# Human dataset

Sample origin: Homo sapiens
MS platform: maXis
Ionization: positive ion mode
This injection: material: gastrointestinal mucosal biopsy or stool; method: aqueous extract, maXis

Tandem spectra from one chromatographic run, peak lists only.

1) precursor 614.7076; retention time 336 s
mass = np.array([102.070,103.085,111.072,117.092,124.080,133.086,139.081,144.075,146.094,155.098,159.100,177.111,186.137,199.122,213.084,221.139,222.140,320.159,349.175,391.213,393.211,523.268])
abundance = np.array([33,13,11,12,20,100,11,25,32,16,12,71,14,26,13,20,13,12,15,11,15,12])

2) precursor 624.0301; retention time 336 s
mass = np.array([477.988,540.005,558.013,622.029])
abundance = np.array([5,12,4,100])

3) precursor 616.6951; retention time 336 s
mass = np.array([71.960,102.068,111.072,124.082,133.086,142.089,144.076,146.093,168.103,177.110,188.101,199.099,210.115,263.107,331.186,341.660,357.176,390.297,425.735,437.229,455.983,474.247])
abundance = np.array([12,22,12,26,100,14,12,28,16,35,21,12,18,13,12,12,14,12,13,12,16,14])

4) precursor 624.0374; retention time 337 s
mass = np.array([477.988,540.005,558.015,622.029])
abundance = np.array([5,12,5,100])

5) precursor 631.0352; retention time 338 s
mass = np.array([102.067,117.090,124.080,133.086,134.094,144.075,146.092,147.096,153.091,155.099,168.104,177.111,178.115,188.105,199.128,201.123,265.158,287.140,537.631,587.336,613.334,629.327])
abundance = np.array([29,20,51,80,16,26,27,13,13,14,24,100,14,19,14,19,17,13,13,15,24,13])

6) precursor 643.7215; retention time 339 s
mass = np.array([102.067,120.081,124.079,125.995,129.103,131.093,133.086,144.077,146.094,159.094,160.098,166.089,177.112,181.100,188.102,193.108,207.783,221.136,290.979,302.142,498.222,602.014])
abundance = np.array([53,22,15,15,15,17,100,48,61,17,16,28,83,18,19,15,17,35,23,16,15,26])

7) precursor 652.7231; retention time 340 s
mass = np.array([102.068,124.080,125.084,129.102,130.106,131.069,133.086,143.052,144.073,155.098,166.093,168.108,177.111,194.088,224.067,226.118,240.130,388.857,418.946,445.801,493.759,601.327])
abundance = np.array([26,64,15,14,22,20,100,14,30,25,23,15,71,13,14,13,18,14,19,16,14,14])

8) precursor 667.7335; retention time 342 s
mass = np.array([102.069,110.071,117.093,120.077,124.080,133.086,155.100,157.109,164.107,177.111,199.127,221.146,294.138,390.242,457.200,520.236,524.652,540.002,621.963,622.027,623.032,624.029])
abundance = np.array([13,5,5,6,9,21,9,6,5,11,8,5,5,5,5,5,5,10,5,100,20,5])

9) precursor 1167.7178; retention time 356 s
mass = np.array([167.082,173.090,183.076,199.106,201.086,213.086,284.124,330.129,331.132,403.188,413.164,414.167,431.173,454.188,472.198,484.202,485.206,486.205,502.212,589.244,622.021,628.250])
abundance = np.array([24,16,47,14,46,21,41,72,18,16,55,22,42,14,14,100,17,14,30,26,17,25])

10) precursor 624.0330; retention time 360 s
mass = np.array([477.988,540.005,558.016,622.029])
abundance = np.array([6,12,5,100])

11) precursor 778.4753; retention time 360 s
mass = np.array([102.053,104.052,110.071,120.081,129.102,143.118,148.059,159.087,169.096,186.087,186.125,187.143,199.106,201.124,214.116,226.155,229.119,244.128,261.148,280.162,295.141,394.211])
abundance = np.array([29,14,20,100,100,16,24,14,19,16,28,24,18,18,17,20,15,17,17,19,14,15])

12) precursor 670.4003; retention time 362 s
mass = np.array([102.069,113.063,120.079,124.077,129.099,130.106,133.088,136.020,144.075,155.097,166.084,167.089,169.100,175.068,177.112,370.247,457.972,540.007,602.027,622.029,623.028,624.037])
abundance = np.array([32,20,24,28,39,30,39,23,33,34,21,19,23,19,35,19,19,35,21,100,66,39])

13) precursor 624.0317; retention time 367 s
mass = np.array([477.988,540.005,622.029])
abundance = np.array([5,12,100])

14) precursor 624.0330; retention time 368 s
mass = np.array([477.988,540.004,622.029])
abundance = np.array([4,12,100])

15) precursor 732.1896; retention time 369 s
mass = np.array([110.072,116.067,121.082,124.078,127.086,129.102,130.061,132.080,133.087,136.075,153.103,159.091,177.111,186.085,187.144,223.111,226.114,229.117,397.178,593.299,625.280,663.028])
abundance = np.array([21,24,18,44,24,70,26,32,72,32,37,32,100,24,26,20,24,24,19,19,25,19])

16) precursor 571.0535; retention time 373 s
mass = np.array([102.059,104.054,110.071,129.099,136.076,144.076,147.094,173.128,177.089,203.101,215.136,217.135,218.139,231.095,249.102,280.140,293.072,311.178,344.180,427.205,447.228,528.291])
abundance = np.array([23,31,41,24,20,24,21,27,18,18,27,100,22,37,19,27,18,20,32,19,22,18])

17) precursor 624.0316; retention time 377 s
mass = np.array([393.970,477.988,540.004,558.015,622.029])
abundance = np.array([4,5,13,5,100])

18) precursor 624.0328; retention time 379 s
mass = np.array([477.988,540.005,558.015,622.029])
abundance = np.array([6,13,4,100])

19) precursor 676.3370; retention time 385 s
mass = np.array([104.052,120.080,124.080,129.100,130.100,133.086,136.078,144.077,166.089,177.112,179.102,188.068,188.102,210.116,217.081,221.134,231.108,245.094,265.162,344.162,365.146,507.785])
abundance = np.array([40,47,57,32,24,72,24,100,96,54,30,61,31,25,31,31,24,43,24,46,24,23])

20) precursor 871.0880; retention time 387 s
mass = np.array([103.052,110.071,120.081,129.103,130.047,136.075,155.086,159.091,166.083,181.097,185.124,200.100,201.121,211.147,215.137,227.109,229.112,232.109,243.135,282.178,285.130,447.199])
abundance = np.array([48,100,62,99,35,57,39,56,40,39,42,35,43,55,38,36,43,55,47,38,50,40])

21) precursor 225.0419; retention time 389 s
mass = np.array([99.971,101.951,121.029,133.014,145.154,149.025,158.963,161.131,166.938,167.007,171.015,179.962,191.000,192.004,192.998,200.982,207.029,208.031,209.011,210.010,211.009,225.042])
abundance = np.array([12,20,10,16,15,13,12,14,12,12,17,18,63,18,20,11,54,30,62,17,15,100])

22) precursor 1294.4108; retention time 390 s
mass = np.array([102.054,120.079,129.102,159.092,201.125,215.102,215.137,228.171,231.168,233.164,244.093,261.161,262.159,285.153,347.103,357.178,371.201,390.201,445.151,462.126,598.351,730.898])
abundance = np.array([21,38,100,23,31,44,39,28,34,39,33,35,23,23,22,30,23,30,25,24,22,26])

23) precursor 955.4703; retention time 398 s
mass = np.array([104.053,105.067,110.072,120.080,129.102,136.074,159.093,186.122,213.083,216.101,240.134,245.091,298.135,299.135,331.159,356.145,381.154,464.241,698.750,716.445,716.938,863.451])
abundance = np.array([65,27,29,84,100,52,83,23,26,27,46,30,24,32,31,24,23,23,24,30,32,23])

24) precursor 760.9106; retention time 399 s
mass = np.array([102.055,103.056,110.072,120.080,129.101,136.074,137.081,153.099,155.117,159.092,169.131,200.143,201.122,212.103,217.137,226.077,227.105,240.133,242.179,248.143,266.158,441.274])
abundance = np.array([17,12,24,48,100,19,16,15,21,16,11,11,13,13,26,12,12,16,11,13,12,11])

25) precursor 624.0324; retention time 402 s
mass = np.array([477.989,540.006,558.016,622.029])
abundance = np.array([6,14,5,100])

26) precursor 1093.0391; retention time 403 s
mass = np.array([110.071,120.079,129.102,136.076,157.096,159.092,169.132,185.162,201.123,213.156,226.115,227.103,272.158,310.117,364.140,397.202,427.252,500.231,656.595,656.836,716.429,790.421])
abundance = np.array([56,59,100,66,27,68,47,35,53,44,39,30,28,30,28,27,29,27,31,29,28,31])

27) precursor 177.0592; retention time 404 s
mass = np.array([92.902,93.035,121.032,122.034,149.028,150.032,151.035,169.035])
abundance = np.array([4,5,40,8,100,15,5,4])

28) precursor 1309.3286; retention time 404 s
mass = np.array([103.057,120.084,129.106,136.079,159.096,167.083,183.154,185.168,191.121,216.140,226.124,231.100,249.171,284.132,325.196,339.131,357.187,403.201,593.318,678.630,684.890,806.227])
abundance = np.array([49,59,100,52,49,61,45,40,31,41,37,46,33,70,33,34,36,33,39,35,35,40])

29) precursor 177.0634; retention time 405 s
mass = np.array([93.038,121.035,149.031,150.035])
abundance = np.array([4,28,100,13])

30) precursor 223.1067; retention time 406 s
mass = np.array([121.035,149.031,150.034])
abundance = np.array([12,100,11])

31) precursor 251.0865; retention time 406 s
mass = np.array([93.993,115.965,121.035,131.020,136.975,148.978,149.031,150.033,150.077,166.016,166.989,178.985,186.997,194.004,195.021,197.997,203.012,204.967,208.997,220.970,225.057,232.962])
abundance = np.array([11,34,23,17,18,13,100,11,12,13,26,21,12,12,13,11,12,14,11,11,15,11])

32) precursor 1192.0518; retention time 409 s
mass = np.array([102.074,103.056,110.070,120.081,129.102,133.060,136.076,138.056,185.130,204.090,217.084,228.169,232.090,246.106,284.125,358.145,458.238,488.198,581.278,641.340,656.587,709.646])
abundance = np.array([31,25,59,83,100,30,43,27,26,40,27,26,26,35,77,28,26,27,32,34,27,26])

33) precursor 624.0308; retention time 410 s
mass = np.array([477.990,540.005,558.015,622.029])
abundance = np.array([6,12,5,100])

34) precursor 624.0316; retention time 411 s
mass = np.array([393.969,477.988,540.005,558.014,622.029])
abundance = np.array([5,6,15,5,100])

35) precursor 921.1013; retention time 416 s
mass = np.array([101.073,104.051,110.070,120.079,129.102,130.051,136.076,147.076,159.091,187.108,217.135,244.090,245.095,246.144,258.108,344.162,373.137,413.184,542.226,560.237,667.334,707.304])
abundance = np.array([17,22,30,32,27,50,53,100,89,15,15,26,38,39,30,44,21,18,28,17,17,19])

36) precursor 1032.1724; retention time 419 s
mass = np.array([104.053,120.080,130.064,147.112,159.092,160.093,244.092,245.094,246.179,344.162,345.169,347.226,475.287,476.286,542.222,560.238,574.355,667.328,707.307,737.415,738.419,740.873])
abundance = np.array([21,47,26,44,100,18,26,46,19,47,17,48,46,19,39,15,24,20,27,28,17,23])

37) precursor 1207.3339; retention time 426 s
mass = np.array([120.082,129.102,136.077,158.095,185.095,201.087,201.123,226.124,226.153,229.117,235.110,242.111,275.167,284.120,341.218,371.210,427.179,484.207,646.312,657.892,894.479,935.162])
abundance = np.array([51,100,61,29,37,29,52,29,49,29,47,27,27,45,40,27,39,46,27,31,34,31])

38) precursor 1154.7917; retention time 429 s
mass = np.array([110.070,120.082,129.102,136.075,159.092,181.096,183.129,185.160,201.123,204.091,211.141,213.086,220.115,226.117,230.075,297.155,428.216,457.276,625.335,656.834,758.568,894.985])
abundance = np.array([36,100,90,67,61,23,24,27,48,44,44,26,29,24,29,23,25,38,29,24,25,27])

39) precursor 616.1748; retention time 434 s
mass = np.array([498.150,499.150,543.139,555.166,557.162,558.166,559.172,614.178,616.175])
abundance = np.array([3,2,2,3,43,14,2,6,100])

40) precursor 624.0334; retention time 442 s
mass = np.array([477.987,540.005,558.016,622.029])
abundance = np.array([5,12,5,100])

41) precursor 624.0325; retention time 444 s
mass = np.array([477.988,540.005,558.015,622.029])
abundance = np.array([5,12,4,100])

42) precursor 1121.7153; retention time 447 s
mass = np.array([120.082,129.102,136.076,183.149,185.129,204.134,211.146,217.062,242.147,244.091,284.196,314.117,315.128,326.170,429.177,454.230,525.266,631.340,794.401,795.405,907.483,1020.568])
abundance = np.array([57,53,76,72,28,53,33,37,31,45,29,53,52,100,32,46,31,30,65,38,47,42])

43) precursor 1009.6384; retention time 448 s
mass = np.array([120.080,129.102,136.075,183.148,201.122,204.134,211.143,221.126,242.150,244.092,286.121,314.115,315.128,326.169,388.253,454.229,517.296,525.266,631.342,794.402,907.483,908.495])
abundance = np.array([100,30,53,29,16,54,20,15,15,45,15,27,24,40,15,24,16,14,17,46,33,16])

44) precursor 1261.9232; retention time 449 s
mass = np.array([114.056,120.079,129.102,136.076,183.147,204.133,211.144,284.197,314.115,315.127,317.217,326.170,327.173,428.212,454.226,741.320,794.401,795.405,907.485,1020.567,1091.609,1092.604])
abundance = np.array([32,65,56,59,31,68,31,41,83,46,36,100,33,34,59,34,78,62,73,47,52,32])

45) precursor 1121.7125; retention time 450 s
mass = np.array([120.081,129.101,136.076,173.073,183.149,204.133,211.141,242.148,244.091,249.121,284.198,314.115,315.126,326.171,426.266,454.229,525.265,631.339,794.401,907.485,908.492,1091.605])
abundance = np.array([99,45,88,34,41,51,38,48,51,31,33,48,75,100,32,40,40,39,73,44,35,35])

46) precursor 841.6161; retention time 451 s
mass = np.array([110.071,120.079,129.101,136.074,156.047,171.110,173.077,183.147,201.121,204.135,211.147,215.138,227.172,244.090,284.194,315.129,326.170,344.237,428.209,454.221,455.239,794.392])
abundance = np.array([47,97,100,97,33,30,30,37,42,33,31,42,37,40,67,59,35,29,33,34,32,32])

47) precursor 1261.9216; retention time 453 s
mass = np.array([120.081,129.102,136.075,138.053,157.134,204.134,211.141,244.091,286.123,314.116,315.125,326.170,388.253,454.226,455.229,517.294,525.264,741.321,794.403,795.403,907.488,1092.613])
abundance = np.array([66,59,58,45,64,67,51,66,45,100,91,97,51,88,44,59,61,93,57,47,59,43])

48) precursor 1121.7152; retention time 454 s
mass = np.array([120.080,129.102,136.075,168.063,183.148,185.129,204.132,211.145,217.062,244.090,286.121,314.118,315.129,317.218,326.169,454.228,631.338,656.369,794.401,907.483,1020.570,1091.618])
abundance = np.array([78,67,51,38,88,54,73,54,35,51,49,55,62,43,100,41,49,41,55,48,55,35])

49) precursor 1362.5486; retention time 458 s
mass = np.array([120.080,136.074,243.132,258.109,272.175,284.069,302.080,303.082,320.090,405.180,415.165,416.168,433.173,484.251,485.251,562.218,587.259,644.278,645.283,761.313,762.315,772.339])
abundance = np.array([18,14,21,17,20,21,76,17,51,11,58,14,38,100,26,32,16,23,14,17,12,15])

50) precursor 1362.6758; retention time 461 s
mass = np.array([120.080,201.123,243.130,272.168,284.069,302.079,303.081,320.089,329.144,332.196,369.187,415.163,433.174,434.175,484.251,485.251,562.217,644.279,645.284,690.281,761.314,772.340])
abundance = np.array([31,21,28,28,39,100,24,86,22,26,22,64,56,29,95,32,50,41,23,20,30,24])

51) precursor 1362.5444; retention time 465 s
mass = np.array([120.081,146.026,240.099,256.164,272.169,274.087,284.067,285.070,302.078,320.090,329.147,415.165,433.172,434.173,484.248,485.256,562.212,587.256,644.279,645.283,761.312,920.411])
abundance = np.array([18,21,22,21,39,18,29,19,86,49,19,53,43,26,100,25,37,21,44,20,38,22])

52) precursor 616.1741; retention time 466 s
mass = np.array([136.074,159.099,182.059,241.129,299.051,303.055,366.965,373.187,373.836,385.189,446.515,458.302,479.065,485.145,498.154,555.155,557.161,557.260,558.164,559.169,614.179,616.175])
abundance = np.array([6,6,6,6,6,6,6,6,7,6,8,6,6,8,19,11,54,7,23,6,10,100])

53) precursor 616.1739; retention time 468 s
mass = np.array([107.086,168.983,204.111,244.897,257.077,278.894,422.951,437.192,475.981,478.826,521.062,539.995,557.160,557.245,558.157,558.689,559.167,589.806,605.106,614.159,614.191,616.178])
abundance = np.array([7,8,7,7,8,7,7,12,7,8,7,10,35,7,14,9,11,7,7,7,8,100])

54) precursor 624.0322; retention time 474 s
mass = np.array([477.988,540.005,558.015,622.029])
abundance = np.array([6,11,4,100])

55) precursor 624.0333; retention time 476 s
mass = np.array([477.988,540.006,558.015,622.029])
abundance = np.array([5,13,4,100])

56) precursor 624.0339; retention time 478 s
mass = np.array([477.988,540.005,558.016,622.029])
abundance = np.array([5,12,4,100])

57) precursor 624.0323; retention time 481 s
mass = np.array([477.989,540.005,558.015,622.029])
abundance = np.array([6,14,5,100])

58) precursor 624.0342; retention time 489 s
mass = np.array([477.989,540.005,558.016,622.029])
abundance = np.array([5,13,5,100])

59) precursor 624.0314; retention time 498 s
mass = np.array([477.988,540.004,622.029])
abundance = np.array([5,12,100])

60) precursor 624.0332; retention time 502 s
mass = np.array([477.988,540.005,558.015,622.029])
abundance = np.array([5,13,5,100])
